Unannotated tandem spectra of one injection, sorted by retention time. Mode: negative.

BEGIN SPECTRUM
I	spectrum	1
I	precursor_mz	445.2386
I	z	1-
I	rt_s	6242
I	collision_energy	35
381.1066 / 100 | 409.3749 / 30 | 427.4193 / 29 | 401.4481 / 22 |
407.3654 / 15 | 357.4059 / 10 | 429.3912 / 8 | 353.6985 / 8 |
331.1222 / 7 | 373.3838 / 5 | 430.4476 / 5 | 391.3263 / 4 |
361.1199 / 3 | 271.9639 / 3 | 165.1248 / 3 | 179.0330 / 3 |
403.7149 / 3 | 388.4091 / 3 | 366.3939 / 3 | 184.0029 / 2 |
417.2538 / 2 | 368.8055 / 2
END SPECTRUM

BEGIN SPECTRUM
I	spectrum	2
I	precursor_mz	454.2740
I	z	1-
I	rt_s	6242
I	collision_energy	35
408.3816 / 100 | 436.1852 / 5 | 435.4270 / 2 | 301.2464 / 1 |
302.2941 / 1
END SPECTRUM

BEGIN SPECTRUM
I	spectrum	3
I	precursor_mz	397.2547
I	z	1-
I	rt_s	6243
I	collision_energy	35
343.3278 / 100 | 325.3161 / 83 | 379.4359 / 43 | 377.2391 / 30 |
353.6787 / 20 | 352.8408 / 11 | 369.6988 / 10 | 311.1314 / 10 |
339.3975 / 8 | 360.9900 / 8 | 205.0227 / 4 | 327.4062 / 4 |
329.3385 / 4 | 217.2102 / 4 | 291.0598 / 4 | 213.1240 / 4 |
315.0932 / 4 | 373.2749 / 3 | 281.2855 / 3 | 367.3760 / 3 |
350.7271 / 3 | 383.4124 / 3
END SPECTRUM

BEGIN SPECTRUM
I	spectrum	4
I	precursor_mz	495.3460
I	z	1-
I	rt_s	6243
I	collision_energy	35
432.1695 / 100 | 481.3019 / 61 | 478.4117 / 61 | 479.2857 / 59 |
433.5275 / 43 | 477.3337 / 43 | 452.4342 / 26 | 451.5473 / 20 |
460.5109 / 18 | 437.3280 / 17 | 412.3296 / 17 | 450.1102 / 14 |
389.8667 / 14 | 434.4142 / 13 | 459.1096 / 10 | 344.2290 / 9 |
453.5185 / 9 | 347.4050 / 8 | 214.2532 / 7 | 424.1306 / 7 |
242.0633 / 7 | 263.9727 / 6
END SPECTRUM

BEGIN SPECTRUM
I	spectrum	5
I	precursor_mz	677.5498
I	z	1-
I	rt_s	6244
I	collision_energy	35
613.1199 / 100 | 659.5445 / 93 | 631.2078 / 91 | 633.5115 / 66 |
615.7779 / 57 | 593.4435 / 51 | 639.2576 / 50 | 620.0483 / 33 |
623.4948 / 24 | 641.3755 / 19 | 331.1978 / 18 | 347.1977 / 17 |
273.0957 / 16 | 547.9732 / 16 | 565.6281 / 15 | 575.5700 / 13 |
609.6370 / 13 | 291.3098 / 11 | 383.2164 / 11 | 561.7174 / 11 |
371.0325 / 10 | 423.3711 / 10
END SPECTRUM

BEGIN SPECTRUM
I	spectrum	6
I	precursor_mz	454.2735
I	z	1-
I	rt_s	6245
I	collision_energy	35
408.3561 / 100 | 407.4178 / 9 | 436.3250 / 3 | 435.4755 / 2
END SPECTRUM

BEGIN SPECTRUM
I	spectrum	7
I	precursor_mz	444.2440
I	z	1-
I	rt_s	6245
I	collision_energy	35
399.4864 / 100 | 400.4282 / 95 | 387.3191 / 75 | 428.8214 / 54 |
426.2773 / 37 | 397.3701 / 37 | 353.4173 / 24 | 389.4384 / 23 |
385.4000 / 22 | 408.3937 / 21 | 416.6950 / 20 | 357.8207 / 20 |
354.3329 / 19 | 314.2557 / 19 | 340.3377 / 18 | 360.1905 / 16 |
407.3886 / 15 | 388.7748 / 15 | 277.1460 / 14 | 439.0986 / 14 |
355.4210 / 13 | 402.3043 / 13
END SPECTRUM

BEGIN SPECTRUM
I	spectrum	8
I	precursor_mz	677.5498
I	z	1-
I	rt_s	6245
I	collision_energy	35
635.4118 / 100 | 381.2163 / 70 | 661.7849 / 62 | 633.4755 / 53 |
642.4591 / 53 | 455.4932 / 36 | 617.0765 / 36 | 625.2160 / 32 |
647.5545 / 27 | 643.1789 / 23 | 663.0730 / 23 | 660.5869 / 18 |
422.5068 / 18 | 396.3225 / 17 | 552.8210 / 16 | 632.6397 / 16 |
485.2592 / 16 | 605.5245 / 15 | 599.4159 / 14 | 344.0343 / 14 |
587.7568 / 12 | 641.5566 / 12
END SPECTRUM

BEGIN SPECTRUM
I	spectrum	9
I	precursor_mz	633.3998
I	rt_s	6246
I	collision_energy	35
597.4172 / 100 | 615.3101 / 17 | 224.8461 / 9 | 579.4554 / 4 |
616.3081 / 4 | 320.7385 / 3 | 544.1998 / 3 | 565.1023 / 2 |
559.7733 / 2 | 535.5256 / 2 | 577.4708 / 2 | 570.6180 / 2 |
487.4999 / 2 | 481.4081 / 1 | 179.8985 / 1 | 549.3710 / 1 |
537.3022 / 1 | 589.7197 / 1 | 194.1718 / 1 | 568.8619 / 1
END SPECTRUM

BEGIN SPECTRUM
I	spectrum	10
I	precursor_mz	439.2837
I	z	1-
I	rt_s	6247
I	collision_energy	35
421.4910 / 100 | 395.4108 / 32 | 393.3710 / 13 | 402.9508 / 12 |
169.0968 / 10 | 240.9244 / 9 | 379.2511 / 9 | 312.3600 / 6 |
291.2789 / 6 | 305.2358 / 5 | 397.4031 / 5 | 383.3319 / 5 |
367.6762 / 5 | 304.0536 / 5 | 353.3294 / 5 | 342.7263 / 4 |
337.9969 / 4 | 387.1674 / 4 | 228.0043 / 4 | 331.2248 / 4 |
355.0453 / 4 | 294.2448 / 3
END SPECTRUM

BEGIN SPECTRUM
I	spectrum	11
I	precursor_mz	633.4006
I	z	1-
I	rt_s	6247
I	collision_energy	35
597.3563 / 100 | 589.3563 / 11 | 615.2056 / 11 | 549.3390 / 5 |
224.7387 / 5 | 586.6818 / 4 | 579.5173 / 4 | 407.4637 / 4 |
559.4193 / 3 | 351.3352 / 3 | 616.3244 / 3 | 357.3228 / 3 |
450.1025 / 2 | 288.9818 / 2 | 533.6805 / 2 | 477.4543 / 2 |
570.5712 / 2 | 573.5175 / 2 | 598.2104 / 2 | 605.5930 / 2 |
558.0960 / 2 | 565.4979 / 2
END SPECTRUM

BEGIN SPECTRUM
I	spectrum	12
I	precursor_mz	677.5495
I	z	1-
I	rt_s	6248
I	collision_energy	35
616.3430 / 100 | 625.2274 / 94 | 643.5416 / 90 | 661.5279 / 79 |
469.5582 / 65 | 635.2025 / 61 | 649.7043 / 53 | 603.5735 / 52 |
365.9458 / 50 | 633.6493 / 42 | 632.6379 / 36 | 530.6234 / 34 |
339.1775 / 34 | 463.1801 / 26 | 493.4310 / 24 | 666.0979 / 24 |
641.2374 / 24 | 373.4487 / 24 | 607.4955 / 23 | 483.2182 / 23 |
651.3879 / 23 | 379.4021 / 21
END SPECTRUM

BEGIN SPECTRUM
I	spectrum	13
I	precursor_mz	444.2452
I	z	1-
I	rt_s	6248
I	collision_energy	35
387.3466 / 100 | 400.3739 / 47 | 389.3393 / 31 | 407.7183 / 30 |
408.3951 / 27 | 427.8585 / 26 | 386.2104 / 26 | 429.2664 / 25 |
329.2659 / 19 | 398.3663 / 17 | 191.0153 / 17 | 415.3102 / 15 |
317.1473 / 14 | 381.4337 / 11 | 372.2556 / 9 | 220.2449 / 8 |
225.0338 / 7 | 389.9904 / 7 | 229.2690 / 7 | 438.9888 / 6 |
215.9055 / 6 | 151.9903 / 6
END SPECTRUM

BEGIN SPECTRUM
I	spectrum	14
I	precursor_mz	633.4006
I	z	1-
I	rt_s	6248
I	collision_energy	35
598.3786 / 100 | 590.6389 / 12 | 589.6696 / 11 | 549.9749 / 11 |
616.7870 / 10 | 615.7772 / 6 | 576.9551 / 6 | 532.8381 / 5 |
509.2488 / 5 | 580.2174 / 5 | 606.5655 / 4 | 477.4747 / 4 |
571.6851 / 3 | 224.8850 / 3 | 413.1495 / 3 | 301.3533 / 2 |
555.4095 / 2 | 402.0302 / 2 | 213.0780 / 2 | 570.2462 / 2 |
587.9471 / 2 | 573.0735 / 2
END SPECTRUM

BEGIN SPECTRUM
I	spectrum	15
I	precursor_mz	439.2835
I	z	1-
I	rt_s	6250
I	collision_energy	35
421.3611 / 100 | 381.4170 / 36 | 393.4093 / 33 | 370.8995 / 21 |
208.8751 / 17 | 420.3832 / 16 | 403.2474 / 12 | 354.1744 / 11 |
367.1862 / 10 | 423.2420 / 10 | 285.1942 / 8 | 409.8381 / 8 |
280.8812 / 7 | 349.1521 / 6 | 245.1416 / 6 | 282.1727 / 6 |
257.3035 / 6 | 287.1841 / 6 | 401.0981 / 6 | 351.3462 / 5 |
343.3900 / 5 | 363.2187 / 5
END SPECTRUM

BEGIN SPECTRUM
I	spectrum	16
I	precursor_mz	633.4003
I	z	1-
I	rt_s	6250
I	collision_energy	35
598.3534 / 100 | 615.9029 / 21 | 590.3948 / 19 | 616.8172 / 12 |
619.0750 / 6 | 536.3801 / 5 | 556.4532 / 5 | 489.4735 / 4 |
338.4205 / 3 | 435.9207 / 3 | 550.2745 / 3 | 587.8655 / 3 |
580.5026 / 3 | 504.3978 / 2 | 408.0688 / 2 | 617.7347 / 2 |
301.3250 / 2 | 571.7712 / 2 | 554.4095 / 2 | 384.3744 / 2 |
530.5780 / 2 | 558.4124 / 2
END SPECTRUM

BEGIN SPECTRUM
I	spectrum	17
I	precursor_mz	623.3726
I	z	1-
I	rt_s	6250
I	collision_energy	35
605.6461 / 100 | 483.3126 / 28 | 604.4331 / 25 | 577.3431 / 21 |
567.5397 / 19 | 337.2469 / 18 | 423.0842 / 17 | 387.1382 / 17 |
587.6541 / 16 | 488.6856 / 16 | 560.9766 / 15 | 606.4650 / 15 |
607.7646 / 13 | 493.2212 / 12 | 455.7313 / 12 | 503.1824 / 12 |
359.3098 / 11 | 563.5224 / 11 | 334.2057 / 11 | 579.4961 / 11 |
453.4023 / 10 | 548.4664 / 9
END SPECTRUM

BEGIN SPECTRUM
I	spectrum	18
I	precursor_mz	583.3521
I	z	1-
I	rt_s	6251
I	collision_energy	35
565.9739 / 100 | 539.3275 / 62 | 551.7092 / 55 | 429.5082 / 54 |
498.5807 / 53 | 564.7399 / 51 | 545.3409 / 40 | 470.0981 / 39 |
556.7629 / 35 | 395.3129 / 35 | 409.2033 / 33 | 567.1646 / 32 |
447.5115 / 32 | 481.5593 / 32 | 521.5379 / 30 | 537.2561 / 26 |
379.1713 / 25 | 444.2296 / 23 | 274.9717 / 20 | 437.6636 / 19 |
255.1847 / 19 | 503.4047 / 18
END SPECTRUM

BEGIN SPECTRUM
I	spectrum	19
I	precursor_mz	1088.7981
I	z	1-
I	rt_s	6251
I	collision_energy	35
1043.6038 / 100 | 1042.6609 / 30 | 758.4302 / 26 | 1045.4185 / 15 |
1005.8191 / 13 | 759.2770 / 12 | 837.8383 / 11 | 1053.0228 / 9 |
1072.4604 / 8 | 343.3202 / 8 | 1053.9270 / 8 | 789.8243 / 7 |
1013.2781 / 7 | 339.1838 / 7 | 707.4425 / 6 | 1074.0450 / 5 |
982.1357 / 5 | 961.6997 / 4 | 807.1876 / 3 | 777.4603 / 3 |
984.9036 / 3 | 1025.9008 / 3
END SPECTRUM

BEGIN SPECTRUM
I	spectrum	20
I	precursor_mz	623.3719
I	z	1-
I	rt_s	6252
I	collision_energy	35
605.5711 / 100 | 604.3509 / 60 | 561.6674 / 51 | 577.9893 / 40 |
579.0626 / 38 | 560.5068 / 26 | 549.4467 / 25 | 480.3120 / 22 |
403.3639 / 19 | 262.3109 / 18 | 607.3746 / 16 | 325.2875 / 15 |
507.5992 / 15 | 608.1863 / 14 | 455.3475 / 14 | 394.4166 / 13 |
464.3092 / 12 | 438.6511 / 11 | 579.8473 / 11 | 525.4854 / 11 |
447.2128 / 10 | 345.9515 / 9
END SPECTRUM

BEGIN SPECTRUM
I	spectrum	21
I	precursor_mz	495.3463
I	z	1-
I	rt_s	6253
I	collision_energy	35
431.1320 / 100 | 477.4658 / 28 | 478.8442 / 13 | 476.7725 / 10 |
479.8655 / 7 | 449.3694 / 7 | 437.3507 / 5 | 467.5715 / 4 |
221.0609 / 4 | 453.5422 / 3 | 381.4560 / 3 | 452.2621 / 3 |
432.2840 / 2 | 469.5463 / 2 | 329.2054 / 2 | 459.1338 / 1 |
457.3675 / 1 | 269.1419 / 1 | 401.2459 / 1 | 493.3165 / 1 |
435.6799 / 1
END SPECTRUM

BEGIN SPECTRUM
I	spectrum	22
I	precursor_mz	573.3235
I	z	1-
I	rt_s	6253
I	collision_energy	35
519.4805 / 100 | 555.3028 / 3 | 537.6934 / 1 | 558.4684 / 1
END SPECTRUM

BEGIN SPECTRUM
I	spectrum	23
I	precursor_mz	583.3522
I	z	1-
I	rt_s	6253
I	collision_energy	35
565.4902 / 100 | 539.3047 / 92 | 523.2294 / 64 | 546.8487 / 51 |
395.4362 / 44 | 537.8586 / 40 | 509.4720 / 37 | 499.5646 / 37 |
430.3892 / 33 | 527.6701 / 31 | 553.5757 / 31 | 549.3460 / 31 |
525.1794 / 28 | 566.3203 / 25 | 533.4673 / 24 | 515.1721 / 23 |
454.0225 / 16 | 540.4022 / 15 | 537.0131 / 15 | 284.3097 / 13 |
507.7866 / 11 | 389.4144 / 11
END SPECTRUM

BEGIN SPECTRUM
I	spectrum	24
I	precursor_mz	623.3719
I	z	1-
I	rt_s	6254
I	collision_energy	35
605.5208 / 100 | 371.3880 / 77 | 609.4423 / 74 | 579.4225 / 70 |
373.4219 / 44 | 387.4725 / 43 | 578.5479 / 39 | 405.3351 / 35 |
452.2681 / 29 | 606.4935 / 27 | 471.6673 / 25 | 358.3486 / 24 |
543.4958 / 24 | 619.5555 / 21 | 549.5594 / 21 | 588.7745 / 19 |
561.2725 / 18 | 328.3591 / 18 | 581.7946 / 18 | 306.2682 / 16 |
519.4422 / 15 | 580.1385 / 15
END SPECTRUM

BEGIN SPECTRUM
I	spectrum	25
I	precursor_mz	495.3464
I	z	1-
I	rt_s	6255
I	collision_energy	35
431.1347 / 100 | 477.5391 / 29 | 479.2622 / 10 | 476.6915 / 8 |
478.4039 / 7 | 450.7430 / 6 | 449.3518 / 6 | 493.2334 / 5 |
432.4752 / 4 | 451.5363 / 4 | 221.0925 / 3 | 263.0693 / 3 |
391.2964 / 2 | 480.3555 / 2 | 407.4491 / 2 | 465.5159 / 2 |
284.1392 / 2 | 411.1696 / 2 | 365.3896 / 1 | 460.3806 / 1 |
473.1726 / 1 | 454.2834 / 1
END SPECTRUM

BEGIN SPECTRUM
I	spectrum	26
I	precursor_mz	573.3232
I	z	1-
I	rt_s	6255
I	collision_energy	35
519.5629 / 100 | 555.4955 / 5 | 529.1197 / 2
END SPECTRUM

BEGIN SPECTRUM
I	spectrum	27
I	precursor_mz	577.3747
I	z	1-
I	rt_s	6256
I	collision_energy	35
503.4637 / 100 | 485.4641 / 53 | 521.4340 / 4 | 174.9245 / 3 |
471.3741 / 2 | 493.3419 / 2 | 541.2865 / 2 | 533.5198 / 1 |
562.3989 / 1
END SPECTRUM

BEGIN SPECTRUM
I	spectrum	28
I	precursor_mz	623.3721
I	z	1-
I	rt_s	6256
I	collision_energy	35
371.2849 / 100 | 606.7881 / 91 | 561.8824 / 84 | 580.0785 / 83 |
577.4006 / 76 | 605.6671 / 69 | 609.7410 / 62 | 456.9784 / 50 |
589.5223 / 44 | 357.3207 / 41 | 401.1589 / 40 | 543.3038 / 38 |
546.0770 / 36 | 476.4883 / 34 | 582.4361 / 29 | 574.2516 / 28 |
415.2946 / 27 | 536.8391 / 26 | 471.5197 / 26 | 369.0919 / 23 |
395.3956 / 22 | 443.6577 / 20
END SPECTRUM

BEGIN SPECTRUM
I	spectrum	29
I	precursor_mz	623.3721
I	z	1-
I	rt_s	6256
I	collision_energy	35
371.3115 / 100 | 607.6301 / 90 | 609.5963 / 82 | 610.6057 / 74 |
583.1648 / 49 | 520.2030 / 37 | 578.5574 / 35 | 569.4050 / 33 |
372.0380 / 33 | 358.3744 / 32 | 535.7637 / 30 | 608.7292 / 29 |
437.2395 / 29 | 551.4444 / 25 | 562.3130 / 25 | 579.3214 / 24 |
526.7278 / 24 | 439.4073 / 22 | 295.3008 / 21 | 566.3107 / 21 |
590.0029 / 21 | 465.7694 / 17
END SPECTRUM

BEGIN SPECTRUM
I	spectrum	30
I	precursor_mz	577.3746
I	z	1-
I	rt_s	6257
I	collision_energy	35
503.4618 / 100 | 485.4325 / 54 | 175.0232 / 3 | 493.4053 / 2 |
471.4119 / 1 | 521.5568 / 1 | 562.4050 / 1
END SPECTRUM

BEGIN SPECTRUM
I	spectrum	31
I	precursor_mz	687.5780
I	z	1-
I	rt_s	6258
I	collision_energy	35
641.6804 / 100 | 669.5847 / 5 | 633.6699 / 2 | 613.3625 / 2 |
643.2915 / 1 | 517.4068 / 1 | 644.0648 / 1
END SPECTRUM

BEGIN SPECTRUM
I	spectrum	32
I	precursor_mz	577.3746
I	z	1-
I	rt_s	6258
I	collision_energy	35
503.4757 / 100 | 504.5598 / 60 | 485.4342 / 48 | 486.4762 / 27 |
417.4401 / 10 | 418.4390 / 5 | 174.9773 / 4 | 561.4704 / 4 |
563.5685 / 3 | 535.6509 / 2 | 534.9197 / 1 | 325.2944 / 1 |
542.3397 / 1
END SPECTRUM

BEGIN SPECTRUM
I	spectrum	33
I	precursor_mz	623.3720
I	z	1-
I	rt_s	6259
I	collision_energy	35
609.5838 / 100 | 371.4436 / 79 | 610.5898 / 36 | 606.4999 / 34 |
607.4011 / 26 | 589.3818 / 26 | 544.6378 / 22 | 581.2952 / 19 |
593.6020 / 16 | 355.3248 / 15 | 382.1149 / 13 | 529.5660 / 12 |
497.6722 / 12 | 567.2988 / 12 | 551.6199 / 11 | 580.5353 / 10 |
571.2845 / 9 | 597.4413 / 9 | 332.1674 / 9 | 534.6740 / 8 |
499.2462 / 7 | 496.4649 / 7
END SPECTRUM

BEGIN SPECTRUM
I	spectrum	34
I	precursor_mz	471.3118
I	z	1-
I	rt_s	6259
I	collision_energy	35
427.4017 / 100 | 409.4218 / 2 | 355.3273 / 1 | 452.4460 / 1
END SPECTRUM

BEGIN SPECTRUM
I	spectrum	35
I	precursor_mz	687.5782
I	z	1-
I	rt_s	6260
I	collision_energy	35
641.6982 / 100 | 540.2376 / 3 | 659.5634 / 2 | 564.3223 / 2 |
483.3817 / 2 | 619.3920 / 1 | 633.3754 / 1 | 385.6807 / 1 |
655.4863 / 1 | 642.3505 / 1
END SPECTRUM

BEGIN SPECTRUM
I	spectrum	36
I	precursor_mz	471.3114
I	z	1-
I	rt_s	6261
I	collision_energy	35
427.4706 / 100 | 409.3842 / 2 | 453.4044 / 1
END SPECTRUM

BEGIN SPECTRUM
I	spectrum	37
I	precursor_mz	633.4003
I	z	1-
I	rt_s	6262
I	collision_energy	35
577.4755 / 100 | 597.3615 / 48 | 599.3716 / 17 | 591.1174 / 13 |
617.5599 / 12 | 512.0702 / 6 | 559.3229 / 5 | 591.7523 / 4 |
589.4562 / 4 | 598.1411 / 4 | 573.7754 / 3 | 483.5901 / 3 |
487.7813 / 3 | 551.2980 / 3 | 616.6544 / 3 | 630.5258 / 3 |
561.3965 / 2 | 607.9896 / 2 | 493.4246 / 2 | 521.9290 / 2 |
467.8604 / 2 | 503.5989 / 2
END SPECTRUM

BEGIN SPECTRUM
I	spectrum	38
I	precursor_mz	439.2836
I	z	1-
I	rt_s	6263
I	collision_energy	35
397.4389 / 100 | 423.5118 / 63 | 347.3212 / 61 | 405.2305 / 39 |
422.8908 / 30 | 379.2914 / 26 | 383.4187 / 23 | 260.8618 / 17 |
217.1292 / 16 | 369.3178 / 15 | 293.3216 / 15 | 387.3782 / 15 |
316.3704 / 14 | 373.2010 / 12 | 326.2061 / 12 | 381.2275 / 10 |
337.9285 / 9 | 231.2435 / 9 | 259.2724 / 9 | 424.3611 / 9 |
312.0272 / 8 | 426.4630 / 8
END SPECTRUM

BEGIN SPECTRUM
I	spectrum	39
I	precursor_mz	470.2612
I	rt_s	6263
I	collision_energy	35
426.2731 / 100 | 452.4760 / 21 | 451.2804 / 14 | 424.0898 / 5 |
395.6509 / 3 | 455.2740 / 3 | 453.3959 / 3 | 389.7186 / 2 |
301.9476 / 2 | 241.0563 / 2 | 313.0235 / 2 | 427.2964 / 2 |
375.1882 / 2 | 349.2924 / 2 | 355.3384 / 2 | 385.3668 / 1 |
396.3225 / 1 | 456.2918 / 1 | 435.5254 / 1 | 376.1031 / 1 |
406.0578 / 1 | 273.2169 / 1
END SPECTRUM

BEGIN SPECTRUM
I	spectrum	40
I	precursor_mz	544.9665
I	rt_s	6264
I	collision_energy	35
481.0838 / 100 | 499.4446 / 29 | 501.5162 / 21 | 526.3002 / 19 |
527.4687 / 18 | 500.2700 / 15 | 477.4361 / 13 | 401.9489 / 11 |
491.5439 / 8 | 413.8260 / 8 | 473.2778 / 6 | 471.3209 / 6 |
269.1258 / 6 | 509.2057 / 5 | 397.2502 / 5 | 464.5265 / 4 |
365.8257 / 4 | 512.6092 / 4 | 529.9070 / 4 | 202.2073 / 4 |
217.1314 / 4 | 454.6726 / 4
END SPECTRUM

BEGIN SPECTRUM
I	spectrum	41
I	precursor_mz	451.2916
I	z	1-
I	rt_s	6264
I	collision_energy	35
405.4078 / 100 | 415.2713 / 4 | 407.3316 / 3 | 433.4659 / 2 |
386.8315 / 1 | 413.4305 / 1 | 432.7046 / 1 | 389.3332 / 1 |
367.2552 / 1
END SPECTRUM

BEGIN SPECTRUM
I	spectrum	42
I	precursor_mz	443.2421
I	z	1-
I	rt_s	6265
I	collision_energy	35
407.3069 / 100 | 399.3603 / 88 | 387.2733 / 61 | 425.3893 / 44 |
397.2989 / 24 | 415.2408 / 24 | 413.2691 / 17 | 339.3057 / 16 |
355.3140 / 14 | 396.2968 / 14 | 395.4539 / 14 | 383.1310 / 11 |
259.0116 / 11 | 315.3166 / 10 | 288.1429 / 10 | 424.1859 / 10 |
436.3036 / 10 | 349.2783 / 9 | 293.0648 / 8 | 357.8909 / 8 |
352.2920 / 7 | 337.3427 / 7
END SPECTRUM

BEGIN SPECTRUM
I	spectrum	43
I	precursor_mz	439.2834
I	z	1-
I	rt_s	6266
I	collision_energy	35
423.3534 / 100 | 397.4558 / 60 | 403.2356 / 29 | 347.2955 / 27 |
396.3228 / 26 | 394.7440 / 22 | 369.3424 / 21 | 329.2131 / 20 |
335.4164 / 20 | 411.3167 / 17 | 379.6611 / 16 | 247.0189 / 15 |
377.0385 / 14 | 241.1879 / 13 | 413.8376 / 13 | 387.6754 / 13 |
337.1995 / 13 | 366.8806 / 10 | 263.2732 / 10 | 415.0888 / 8 |
381.3131 / 8 | 383.4149 / 8
END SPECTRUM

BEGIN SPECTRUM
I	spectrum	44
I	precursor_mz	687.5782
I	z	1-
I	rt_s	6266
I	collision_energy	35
642.8438 / 100 | 642.1792 / 23 | 669.8752 / 7 | 652.4305 / 7 |
581.1581 / 5 | 670.8322 / 4 | 468.3032 / 3 | 671.7361 / 3 |
530.2438 / 3 | 673.6610 / 2 | 656.6105 / 2 | 541.0504 / 2 |
476.2820 / 2 | 572.5466 / 2 | 612.7414 / 2 | 258.0898 / 2 |
658.9552 / 1 | 603.9898 / 1 | 624.6037 / 1 | 662.0976 / 1 |
364.7101 / 1 | 552.3389 / 1
END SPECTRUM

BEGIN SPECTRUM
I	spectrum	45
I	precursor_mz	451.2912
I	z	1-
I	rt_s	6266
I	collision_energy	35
405.4449 / 100 | 415.2162 / 6 | 413.3521 / 5 | 433.3682 / 5 |
407.4102 / 2 | 431.1075 / 2
END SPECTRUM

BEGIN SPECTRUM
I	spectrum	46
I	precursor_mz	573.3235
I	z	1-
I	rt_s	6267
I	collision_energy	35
519.4572 / 100 | 521.4938 / 57 | 520.7336 / 13 | 531.6097 / 6 |
539.0074 / 5 | 557.5238 / 4 | 537.1176 / 4 | 559.6048 / 3 |
399.4916 / 3 | 554.9896 / 2 | 556.6331 / 2 | 285.0177 / 2 |
495.7313 / 1 | 487.3104 / 1 | 461.1128 / 1 | 449.4765 / 1 |
558.2302 / 1 | 421.2577 / 1
END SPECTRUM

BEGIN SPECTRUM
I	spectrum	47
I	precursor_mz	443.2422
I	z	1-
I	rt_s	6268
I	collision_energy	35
399.3495 / 100 | 425.3292 / 50 | 407.3477 / 45 | 398.3826 / 22 |
400.1996 / 22 | 389.4519 / 20 | 397.2413 / 19 | 380.3755 / 19 |
387.1033 / 14 | 369.3470 / 11 | 292.9894 / 10 | 424.4395 / 10 |
314.2763 / 9 | 383.2189 / 9 | 304.9802 / 8 | 261.2247 / 7 |
375.2495 / 7 | 254.9602 / 7 | 231.0315 / 7 | 426.3040 / 7 |
335.0421 / 7 | 409.3903 / 6
END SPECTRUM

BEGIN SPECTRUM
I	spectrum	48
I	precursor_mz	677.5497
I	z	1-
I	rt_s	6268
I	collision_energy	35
634.5809 / 100 | 577.4658 / 96 | 597.2482 / 95 | 454.3092 / 89 |
659.9838 / 79 | 660.6790 / 76 | 651.8659 / 59 | 385.3151 / 44 |
594.3898 / 37 | 465.4105 / 33 | 593.0988 / 33 | 427.4733 / 30 |
648.0344 / 28 | 664.3801 / 28 | 642.3590 / 26 | 610.5583 / 25 |
633.5483 / 24 | 542.7047 / 22 | 523.2738 / 22 | 563.7017 / 20 |
578.6797 / 19 | 639.7159 / 19
END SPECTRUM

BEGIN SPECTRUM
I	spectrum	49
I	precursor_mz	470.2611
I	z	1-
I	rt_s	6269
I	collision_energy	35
426.4369 / 100 | 425.6820 / 29 | 451.3549 / 27 | 341.2550 / 8 |
273.2437 / 6 | 455.3151 / 5 | 407.3727 / 5 | 453.4229 / 5 |
452.4821 / 4 | 435.4976 / 3 | 380.9053 / 3 | 385.3252 / 3 |
314.2425 / 2 | 331.2665 / 2 | 439.7348 / 2 | 261.1216 / 2 |
450.4729 / 2 | 415.8998 / 2 | 224.0696 / 1 | 412.4274 / 1 |
448.1559 / 1 | 308.1164 / 1
END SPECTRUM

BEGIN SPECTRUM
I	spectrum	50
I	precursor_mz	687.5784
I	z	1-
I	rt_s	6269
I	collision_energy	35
642.6978 / 100 | 641.8597 / 23 | 581.0764 / 3 | 670.6970 / 2 |
518.4327 / 2 | 650.6465 / 2 | 671.9710 / 2 | 508.5818 / 2 |
430.2272 / 1 | 669.8313 / 1 | 556.4141 / 1 | 541.3793 / 1 |
598.6293 / 1 | 672.6487 / 1 | 643.4071 / 1 | 417.2476 / 1 |
602.1414 / 1 | 259.1464 / 1 | 332.2134 / 1
END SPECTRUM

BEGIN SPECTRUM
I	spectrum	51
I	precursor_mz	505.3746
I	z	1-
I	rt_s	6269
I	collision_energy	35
459.4531 / 100 | 487.3441 / 21 | 461.2845 / 12 | 437.3982 / 3 |
431.4799 / 2 | 499.1896 / 2 | 436.3042 / 2 | 445.2303 / 2 |
468.9286 / 2 | 488.4124 / 1 | 472.3672 / 1 | 433.4013 / 1 |
443.3701 / 1 | 473.5103 / 1 | 405.4937 / 1 | 453.4079 / 1
END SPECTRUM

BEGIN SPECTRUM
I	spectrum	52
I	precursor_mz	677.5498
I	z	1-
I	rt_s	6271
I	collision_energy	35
613.9201 / 100 | 660.4689 / 91 | 634.6990 / 65 | 659.3248 / 57 |
610.1335 / 40 | 597.3069 / 39 | 618.1351 / 35 | 642.3528 / 32 |
454.1186 / 29 | 619.1125 / 27 | 588.5527 / 26 | 616.0565 / 25 |
661.6232 / 19 | 624.6151 / 15 | 604.7657 / 15 | 429.4841 / 14 |
632.2109 / 13 | 475.9526 / 13 | 646.5416 / 13 | 619.7274 / 13 |
496.5049 / 13 | 633.9684 / 12
END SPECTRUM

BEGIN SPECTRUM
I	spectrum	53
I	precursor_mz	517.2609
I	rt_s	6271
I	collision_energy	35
463.4254 / 100 | 475.3348 / 13 | 499.3323 / 12 | 473.4290 / 8 |
501.3031 / 5 | 490.3187 / 4 | 461.2794 / 4 | 420.3496 / 4 |
474.3031 / 4 | 455.7458 / 3 | 377.0627 / 3 | 471.2931 / 3 |
434.0472 / 3 | 457.2942 / 2 | 449.2461 / 2 | 364.1654 / 2 |
281.2251 / 2 | 489.2337 / 2 | 251.0184 / 2 | 279.1463 / 2 |
313.2069 / 2 | 470.4355 / 2
END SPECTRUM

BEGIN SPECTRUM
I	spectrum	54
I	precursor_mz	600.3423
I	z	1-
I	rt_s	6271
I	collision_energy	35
564.3687 / 100 | 582.6042 / 59 | 581.6479 / 28 | 525.5134 / 19 |
583.4049 / 17 | 557.5462 / 15 | 269.0575 / 13 | 554.4976 / 9 |
458.0912 / 9 | 539.2255 / 8 | 397.3112 / 7 | 346.8793 / 7 |
546.4138 / 7 | 544.7304 / 7 | 580.1429 / 6 | 511.5019 / 6 |
537.5926 / 5 | 584.5845 / 5 | 516.5020 / 5 | 341.3922 / 5 |
469.9838 / 5 | 553.2415 / 4
END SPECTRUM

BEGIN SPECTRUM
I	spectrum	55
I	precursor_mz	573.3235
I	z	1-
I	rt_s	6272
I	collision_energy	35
519.4763 / 100 | 521.5700 / 81 | 520.9359 / 7 | 559.4086 / 4 |
515.3913 / 3 | 503.3775 / 3 | 556.9898 / 2 | 539.4561 / 2 |
557.6900 / 2 | 505.3527 / 1 | 462.9839 / 1 | 529.3864 / 1 |
560.2805 / 1 | 237.0369 / 1 | 447.1739 / 1 | 531.4230 / 1
END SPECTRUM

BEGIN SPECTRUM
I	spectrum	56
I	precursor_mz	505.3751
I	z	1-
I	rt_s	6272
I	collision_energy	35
459.4833 / 100 | 461.0749 / 9 | 461.7325 / 7 | 487.3614 / 7 |
445.3406 / 4 | 335.3184 / 3 | 447.4023 / 2 | 430.9256 / 2 |
418.2502 / 2 | 417.3308 / 2 | 415.4025 / 2 | 463.3527 / 2 |
477.2383 / 2 | 449.3936 / 1 | 443.2882 / 1 | 476.1862 / 1 |
399.4301 / 1 | 439.2633 / 1 | 292.7793 / 1 | 437.1411 / 1
END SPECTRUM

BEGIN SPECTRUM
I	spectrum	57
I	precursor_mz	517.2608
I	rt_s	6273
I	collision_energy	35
463.4427 / 100 | 499.3491 / 14 | 473.5092 / 10 | 475.3832 / 5 |
449.4726 / 3 | 474.3161 / 2 | 471.2219 / 2 | 461.5212 / 2 |
489.2537 / 1 | 455.2759 / 1 | 327.2197 / 1
END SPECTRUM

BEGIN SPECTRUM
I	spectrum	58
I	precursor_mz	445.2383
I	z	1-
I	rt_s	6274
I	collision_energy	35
381.0445 / 100 | 407.3453 / 11 | 399.3419 / 11 | 408.4870 / 10 |
387.3710 / 7 | 413.2999 / 6 | 409.3216 / 6 | 426.7889 / 6 |
283.2827 / 4 | 390.2498 / 4 | 402.3892 / 3 | 235.1394 / 3 |
336.7960 / 3 | 246.8784 / 3 | 377.2029 / 2 | 182.9910 / 2 |
429.9224 / 2 | 288.2617 / 2 | 338.1875 / 2 | 353.2328 / 2 |
301.1450 / 2 | 203.0378 / 2
END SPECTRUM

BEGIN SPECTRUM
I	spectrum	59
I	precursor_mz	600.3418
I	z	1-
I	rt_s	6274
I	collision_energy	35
581.5705 / 100 | 564.3317 / 71 | 582.4222 / 56 | 584.7109 / 17 |
585.5173 / 13 | 346.8170 / 9 | 568.5578 / 8 | 583.3804 / 8 |
503.5645 / 7 | 555.9283 / 6 | 546.5735 / 6 | 271.0970 / 6 |
269.1843 / 5 | 515.4944 / 5 | 258.2779 / 4 | 562.5861 / 4 |
389.2337 / 4 | 532.1521 / 3 | 443.4846 / 3 | 573.4606 / 3 |
541.4241 / 3 | 413.2710 / 3
END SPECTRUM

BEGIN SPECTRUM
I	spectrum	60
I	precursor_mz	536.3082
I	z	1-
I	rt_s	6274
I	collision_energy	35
521.7036 / 100 | 520.9014 / 56 | 491.6875 / 55 | 468.2639 / 51 |
494.1779 / 38 | 518.5006 / 34 | 517.3972 / 33 | 462.2745 / 27 |
490.5904 / 26 | 380.4390 / 24 | 476.7962 / 20 | 474.5437 / 16 |
405.2415 / 14 | 464.0759 / 12 | 382.2370 / 11 | 323.1240 / 10 |
492.8495 / 10 | 198.1153 / 10 | 245.8568 / 9 | 286.7830 / 9 |
488.1194 / 8 | 435.5037 / 7
END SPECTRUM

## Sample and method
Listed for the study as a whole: Petroselinum crispum, blank sample
MS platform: LTQ-FT (Thermo Fisher Scientific)
This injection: organism: Petroselinum crispum; cultivar: Paramount; treatment: cultivation shelf grown
Data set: LC-MS analysis of parsley
Accession: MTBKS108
